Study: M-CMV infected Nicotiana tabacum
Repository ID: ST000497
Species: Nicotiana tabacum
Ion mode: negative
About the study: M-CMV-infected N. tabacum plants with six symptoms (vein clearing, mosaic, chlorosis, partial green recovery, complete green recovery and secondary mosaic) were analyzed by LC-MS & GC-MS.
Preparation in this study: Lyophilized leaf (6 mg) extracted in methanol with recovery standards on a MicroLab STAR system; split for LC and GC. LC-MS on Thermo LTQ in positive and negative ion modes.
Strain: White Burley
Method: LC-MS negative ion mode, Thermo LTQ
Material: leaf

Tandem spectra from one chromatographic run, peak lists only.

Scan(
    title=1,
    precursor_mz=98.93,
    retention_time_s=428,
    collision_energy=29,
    peak_mz=np.array([98.76,54.76]),
    h=np.array([100,3])
)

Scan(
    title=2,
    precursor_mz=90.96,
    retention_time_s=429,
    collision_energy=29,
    peak_mz=np.array([90.75,88.77]),
    h=np.array([100,1])
)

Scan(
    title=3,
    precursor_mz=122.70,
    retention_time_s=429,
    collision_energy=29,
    peak_mz=np.array([122.92,103.81,104.86,93.84,77.86,58.95,93.02,79.95,59.93]),
    h=np.array([100,5,4,3,3,3,2,2,1])
)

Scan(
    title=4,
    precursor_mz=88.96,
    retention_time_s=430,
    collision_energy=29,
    peak_mz=np.array([88.70,58.91]),
    h=np.array([100,1])
)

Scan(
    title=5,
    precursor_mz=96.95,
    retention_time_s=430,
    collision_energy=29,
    peak_mz=np.array([96.70,52.78]),
    h=np.array([100,3])
)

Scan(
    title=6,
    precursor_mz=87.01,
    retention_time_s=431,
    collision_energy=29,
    peak_mz=np.array([86.85,85.82]),
    h=np.array([100,12])
)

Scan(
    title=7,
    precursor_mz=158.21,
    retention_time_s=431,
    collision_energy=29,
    peak_mz=np.array([158.06,112.93,138.82,96.87,128.90,114.91,115.88,113.97]),
    h=np.array([100,2,2,1,1,1,1,1])
)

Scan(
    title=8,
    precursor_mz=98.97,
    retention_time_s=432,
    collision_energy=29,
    peak_mz=np.array([98.61,54.74]),
    h=np.array([100,4])
)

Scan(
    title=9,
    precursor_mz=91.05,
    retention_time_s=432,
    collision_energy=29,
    peak_mz=np.array([90.76,89.77]),
    h=np.array([100,11])
)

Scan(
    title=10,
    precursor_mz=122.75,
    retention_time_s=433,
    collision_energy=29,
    peak_mz=np.array([122.88,77.81,103.90,103.08,104.86,94.00]),
    h=np.array([100,14,8,6,5,4])
)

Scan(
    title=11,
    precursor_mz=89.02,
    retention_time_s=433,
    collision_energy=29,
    peak_mz=np.array([88.76,88.03]),
    h=np.array([100,9])
)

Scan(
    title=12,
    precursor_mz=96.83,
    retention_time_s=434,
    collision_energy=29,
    peak_mz=np.array([96.69,52.77]),
    h=np.array([100,3])
)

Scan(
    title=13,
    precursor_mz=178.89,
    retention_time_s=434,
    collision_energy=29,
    peak_mz=np.array([134.70,160.73,116.94,118.80,88.86]),
    h=np.array([100,14,3,2,2])
)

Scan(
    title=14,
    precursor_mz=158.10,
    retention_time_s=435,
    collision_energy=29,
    peak_mz=np.array([158.01,138.92,112.98,113.90,84.87]),
    h=np.array([100,2,2,1,1])
)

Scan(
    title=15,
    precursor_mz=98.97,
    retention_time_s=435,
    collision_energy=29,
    peak_mz=np.array([98.85,54.73]),
    h=np.array([100,4])
)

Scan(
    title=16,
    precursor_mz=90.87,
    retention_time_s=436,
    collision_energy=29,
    peak_mz=np.array([90.85,89.88]),
    h=np.array([100,17])
)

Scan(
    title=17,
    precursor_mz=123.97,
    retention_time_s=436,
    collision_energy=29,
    peak_mz=np.array([61.66,79.58,123.87,104.75,105.90,91.82]),
    h=np.array([100,83,28,6,3,2])
)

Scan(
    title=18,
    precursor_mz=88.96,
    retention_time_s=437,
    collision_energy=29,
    peak_mz=np.array([88.69,87.92]),
    h=np.array([100,9])
)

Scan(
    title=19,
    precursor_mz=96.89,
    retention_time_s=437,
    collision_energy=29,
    peak_mz=np.array([96.66,52.73]),
    h=np.array([100,3])
)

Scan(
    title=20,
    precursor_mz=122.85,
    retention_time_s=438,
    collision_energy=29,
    peak_mz=np.array([122.87,104.77,59.80,103.81,108.97,79.06,107.85,106.03,76.94]),
    h=np.array([100,12,4,4,1,1,1,1,1])
)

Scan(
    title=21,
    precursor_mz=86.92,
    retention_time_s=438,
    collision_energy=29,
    peak_mz=np.array([86.72,85.73]),
    h=np.array([100,9])
)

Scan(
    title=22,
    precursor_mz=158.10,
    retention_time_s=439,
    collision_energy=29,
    peak_mz=np.array([158.06,113.06,138.91,112.38,139.95,114.07]),
    h=np.array([100,3,2,1,1,1])
)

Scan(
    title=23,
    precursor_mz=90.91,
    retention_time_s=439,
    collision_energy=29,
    peak_mz=np.array([90.81,89.01]),
    h=np.array([100,1])
)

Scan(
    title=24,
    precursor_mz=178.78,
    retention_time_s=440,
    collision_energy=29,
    peak_mz=np.array([134.80,160.74,118.81,116.78,142.90]),
    h=np.array([100,17,3,3,3])
)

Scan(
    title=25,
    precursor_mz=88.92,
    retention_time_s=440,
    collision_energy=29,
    peak_mz=np.array([88.78,87.94]),
    h=np.array([100,9])
)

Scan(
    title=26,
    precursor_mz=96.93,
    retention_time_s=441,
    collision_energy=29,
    peak_mz=np.array([96.69,52.78]),
    h=np.array([100,3])
)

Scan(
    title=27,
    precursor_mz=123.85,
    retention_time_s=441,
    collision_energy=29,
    peak_mz=np.array([61.76,79.66,123.89,104.93,78.81,103.81,93.05,105.96]),
    h=np.array([100,64,26,9,8,4,2,2])
)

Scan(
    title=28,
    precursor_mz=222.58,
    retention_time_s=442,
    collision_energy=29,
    peak_mz=np.array([178.67,208.93,200.34,210.09,222.81,195.12,204.79,217.40,207.92,143.99,182.91]),
    h=np.array([100,26,13,10,10,8,8,5,3,2,2])
)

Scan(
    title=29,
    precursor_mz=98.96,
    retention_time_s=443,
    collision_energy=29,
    peak_mz=np.array([98.62,54.71]),
    h=np.array([100,4])
)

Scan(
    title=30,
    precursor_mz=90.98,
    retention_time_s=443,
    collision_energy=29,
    peak_mz=np.array([90.85,89.12,70.89]),
    h=np.array([100,3,1])
)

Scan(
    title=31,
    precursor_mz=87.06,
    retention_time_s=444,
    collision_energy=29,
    peak_mz=np.array([86.72,85.88]),
    h=np.array([100,11])
)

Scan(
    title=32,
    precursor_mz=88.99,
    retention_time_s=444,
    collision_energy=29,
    peak_mz=np.array([88.75,70.94,60.97]),
    h=np.array([100,1,1])
)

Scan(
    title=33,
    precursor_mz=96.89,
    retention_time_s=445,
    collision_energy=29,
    peak_mz=np.array([96.80,52.68]),
    h=np.array([100,4])
)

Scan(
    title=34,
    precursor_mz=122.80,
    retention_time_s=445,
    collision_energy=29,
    peak_mz=np.array([122.92,104.87,103.83,58.82,93.86,88.84,90.90,108.00]),
    h=np.array([100,14,12,10,9,6,1,1])
)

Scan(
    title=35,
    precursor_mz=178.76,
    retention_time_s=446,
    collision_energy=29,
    peak_mz=np.array([134.79,161.05,88.73,149.77,142.87,118.82,160.31,179.00,116.92]),
    h=np.array([100,16,4,3,3,3,3,2,2])
)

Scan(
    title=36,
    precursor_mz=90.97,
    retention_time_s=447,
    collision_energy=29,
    peak_mz=np.array([90.81,89.84]),
    h=np.array([100,15])
)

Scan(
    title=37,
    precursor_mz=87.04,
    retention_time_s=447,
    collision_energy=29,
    peak_mz=np.array([86.71,85.98]),
    h=np.array([100,14])
)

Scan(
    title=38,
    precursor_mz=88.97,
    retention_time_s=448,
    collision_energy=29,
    peak_mz=np.array([88.76,87.78]),
    h=np.array([100,6])
)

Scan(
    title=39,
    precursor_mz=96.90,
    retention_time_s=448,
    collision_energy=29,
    peak_mz=np.array([96.67,52.67]),
    h=np.array([100,3])
)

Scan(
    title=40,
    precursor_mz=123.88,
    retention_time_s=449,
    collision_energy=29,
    peak_mz=np.array([61.66,79.52,123.87,104.82,91.77,105.77]),
    h=np.array([100,68,30,8,3,2])
)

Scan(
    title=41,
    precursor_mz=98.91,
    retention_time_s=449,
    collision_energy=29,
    peak_mz=np.array([98.74,54.76]),
    h=np.array([100,4])
)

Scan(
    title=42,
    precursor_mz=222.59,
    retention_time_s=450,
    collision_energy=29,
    peak_mz=np.array([178.69,209.04,222.90,204.94,209.93,190.92,156.95,199.95,160.80,175.17,183.06,176.88,195.01,193.13]),
    h=np.array([100,25,16,12,7,5,5,3,3,3,3,3,2,2])
)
